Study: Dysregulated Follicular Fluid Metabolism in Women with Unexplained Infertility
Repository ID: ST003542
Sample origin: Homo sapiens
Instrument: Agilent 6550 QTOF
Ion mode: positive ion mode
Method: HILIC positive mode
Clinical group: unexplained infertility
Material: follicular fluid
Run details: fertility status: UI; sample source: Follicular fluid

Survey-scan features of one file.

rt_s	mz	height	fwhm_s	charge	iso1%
824	690.8615	1.1e3	88	-	-
828	279.0997	2.4e3	22	-	-
828	242.1017	2.2e3	27	-	-
828	219.0939	1.6e3	27	-	-
828	179.0524	1.5e3	241	-	-
828	566.3255	1.4e3	150	-	-
828	264.0702	1.4e3	220	-	-
828	608.2684	1.4e3	57	-	-
828	233.0810	1.3e3	70	-	-
828	234.0928	1.3e3	63	-	-
828	113.0339	1.1e3	33	-	-
828	736.7145	9.9e2	18	-	-
833	136.0602	3.1e3	580	-	-
833	267.1092	1.7e3	343	-	-
833	141.1007	1.7e3	397	-	-
833	594.7739	1.2e3	195	-	-
833	284.8864	1.1e3	50	-	-
833	344.1281	9.5e2	22	-	-
837	410.2385	1.7e3	371	-	-
837	269.1532	1.6e3	337	-	-
837	292.0813	1.5e3	198	-	-
837	588.9143	1.2e3	58	-	-
842	348.1554	6.3e3	541	-	-
842	465.2407	2.1e3	333	-	-
842	458.8440	1.4e3	394	-	-
842	493.2461	1.1e3	28	-	-
842	407.1546	1.0e3	58	-	-
842	243.1127	1.0e3	39	-	-
846	149.0690	1.3e3	71	-	-
852	348.1917	1.9e3	682	-	-
852	351.2009	1.8e3	27	-	-
852	563.2821	1.7e3	356	-	-
852	206.0659	1.4e3	49	-	-
852	124.1100	1.1e3	33	-	-
855	162.0734	4.6e3	27	-	-
855	144.0641	4.4e3	27	-	-
855	103.9542	2.3e3	186	-	-
855	395.1959	2.2e3	429	-	-
855	438.2050	1.9e3	351	-	-
855	480.2786	1.8e3	80	-	-
855	136.0388	1.8e3	137	-	-
855	265.0490	1.5e3	406	-	-
855	348.1222	1.4e3	116	-	-
855	271.1024	1.3e3	35	-	-
855	570.9021	1.2e3	39	-	-
855	376.2242	1.1e3	127	-	-
860	309.1805	4.6e3	293	-	-
860	166.0852	2.6e3	193	-	-
860	160.1314	1.4e3	101	-	-
860	567.3120	1.2e3	29	-	-
860	127.0223	1.1e3	74	-	-
860	319.1646	9.5e2	23	-	-
864	126.0537	5.3e3	167	-	-
864	339.1865	2.6e3	264	-	-
864	194.0821	2.1e3	364	-	-
864	331.1428	1.3e3	34	-	-
864	405.1458	1.3e3	329	-	-
869	120.0636	2.7e3	417	-	-
869	274.0908	2.6e3	39	-	-
869	155.0469	1.6e3	294	-	-
869	192.0756	1.5e3	220	-	-
869	201.1212	1.2e3	67	-	-
872	231.0653	1.1e3	25	-	-
877	298.0986	5.2e3	25	-	-
877	553.2974	2.7e3	405	-	-
877	320.0801	2.7e3	22	-	-
877	259.1084	2.5e3	353	-	-
877	356.1687	2.3e3	435	-	-
877	202.0693	2.2e3	22	-	-
877	110.0348	2.2e3	528	-	-
877	325.1866	2.0e3	184	-	-
877	267.1341	1.6e3	111	-	-
877	522.2671	1.5e3	31	-	-
877	449.2450	1.5e3	127	-	-
877	101.0709	1.3e3	34	-	-
877	173.0890	1.2e3	37	-	-
877	376.1499	1.1e3	60	-	-
877	225.1314	1.0e3	52	-	-
881	437.2030	5.6e3	367	-	-
881	424.2271	5.2e3	418	-	-
881	539.2831	4.9e3	362	-	-
881	508.2767	3.0e3	413	-	-
881	305.1453	2.8e3	25	-	-
881	370.2106	2.7e3	237	-	-
881	608.3390	2.1e3	377	-	-
881	293.1139	2.1e3	117	-	-
881	307.1292	2.0e3	827	-	-
881	151.0857	1.9e3	403	-	-
881	310.1824	1.8e3	164	-	-
881	505.2764	1.6e3	396	-	-
881	466.2324	1.5e3	78	-	-
881	175.0376	1.5e3	199	-	-
881	258.1075	1.4e3	25	-	-
881	378.2041	1.3e3	111	-	-
881	622.3194	1.3e3	99	-	-
881	143.1525	1.3e3	17	-	-
881	210.1103	1.2e3	34	-	-
881	268.1152	1.2e3	88	-	-
881	578.3272	1.2e3	224	-	-
881	312.1942	1.1e3	47	-	-
